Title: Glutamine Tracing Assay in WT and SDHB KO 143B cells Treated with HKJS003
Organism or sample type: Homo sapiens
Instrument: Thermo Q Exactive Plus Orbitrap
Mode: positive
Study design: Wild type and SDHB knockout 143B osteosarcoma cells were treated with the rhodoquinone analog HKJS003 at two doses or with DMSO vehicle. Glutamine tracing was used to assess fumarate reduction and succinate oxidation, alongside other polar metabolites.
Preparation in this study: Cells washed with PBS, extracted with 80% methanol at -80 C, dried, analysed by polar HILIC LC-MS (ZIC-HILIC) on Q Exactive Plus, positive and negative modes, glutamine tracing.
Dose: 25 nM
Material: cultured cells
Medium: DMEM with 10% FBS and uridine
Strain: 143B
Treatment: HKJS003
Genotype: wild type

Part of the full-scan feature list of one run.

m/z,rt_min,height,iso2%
130.139,0.85,3.2e4,-
459.326,0.85,2.6e4,-
209.165,0.85,2.5e4,-
153.077,0.85,2.2e4,-
258.206,0.85,2.1e4,-
147.055,0.88,3.3e4,-
237.185,0.88,2.8e4,-
659.514,0.90,2.4e4,-
118.082,0.92,4.4e4,-
222.112,0.92,3.0e4,-
89.055,0.92,2.8e4,-
170.129,0.92,2.5e4,-
130.145,0.95,3.1e4,-
115.095,0.95,2.7e4,-
105.063,0.95,2.6e4,-
102.067,0.95,2.5e4,-
172.976,0.97,2.6e4,-
291.253,0.97,1.9e4,-
569.500,1.00,2.6e4,-
412.189,1.00,2.1e4,-
124.112,1.00,2.1e4,-
401.247,1.00,1.8e4,-
130.166,1.02,6.3e4,-
163.076,1.02,3.8e4,-
130.207,1.02,3.3e4,-
600.469,1.02,3.3e4,-
227.201,1.02,3.2e4,-
164.120,1.02,3.0e4,-
790.589,1.02,2.8e4,-
305.269,1.02,2.8e4,-
476.324,1.02,2.6e4,-
314.325,1.02,2.6e4,-
84.056,1.02,2.5e4,-
112.095,1.02,2.5e4,-
164.144,1.02,2.4e4,-
130.154,1.05,1.8e5,-
131.165,1.05,8.2e4,-
107.071,1.05,3.2e4,-
201.160,1.05,3.1e4,-
78.956,1.05,2.6e4,-
761.221,1.05,2.6e4,-
79.022,1.05,2.0e4,-
130.167,1.07,6.4e4,-
94.046,1.07,5.1e4,-
185.117,1.07,2.7e4,-
181.134,1.07,2.7e4,-
130.111,1.07,2.7e4,-
255.232,1.07,2.5e4,-
611.185,1.07,2.1e4,-
452.394,1.07,2.0e4,-
130.174,1.09,4.0e4,-
532.411,1.09,3.4e4,-
97.065,1.09,3.3e4,-
199.176,1.09,2.0e4,-
130.164,1.12,1.5e5,-
217.162,1.12,2.4e4,-
167.093,1.12,2.2e4,-
200.128,1.14,3.4e4,-
156.113,1.14,2.9e4,-
494.566,1.14,2.1e4,-
208.063,1.14,2.1e4,-
133.105,1.14,1.9e4,-
127.073,1.14,1.9e4,-
214.253,1.17,2.6e4,-
133.099,1.17,2.4e4,-
122.085,1.17,2.4e4,-
214.180,1.17,2.1e4,-
256.264,1.17,2.1e4,-
343.131,1.17,2.0e4,-
73.077,1.19,2.1e5,-
198.149,1.19,9.4e4,-
159.100,1.19,3.4e4,-
241.216,1.19,2.8e4,-
102.067,1.19,2.7e4,-
134.072,1.19,2.6e4,-
182.191,1.19,2.2e4,-
181.097,1.19,2.0e4,-
122.060,1.19,1.7e4,-
118.091,1.22,4.3e4,-
398.265,1.22,2.5e4,-
520.333,1.22,2.2e4,-
147.079,1.22,1.7e4,-
380.223,1.24,3.4e4,-
172.146,1.24,2.8e4,-
248.237,1.24,2.6e4,-
105.070,1.24,2.3e4,-
133.064,1.26,2.7e4,-
153.066,1.26,2.6e4,-
194.154,1.26,2.2e4,-
160.902,1.26,2.1e4,-
235.081,1.26,2.1e4,-
102.092,1.29,3.4e5,-
72.081,1.29,2.5e5,-
130.123,1.29,1.9e5,-
168.069,1.29,1.1e5,-
120.102,1.29,1.1e5,-
198.149,1.29,1.1e5,-
140.068,1.29,7.2e4,-
127.123,1.29,3.8e4,-
166.098,1.29,3.5e4,-
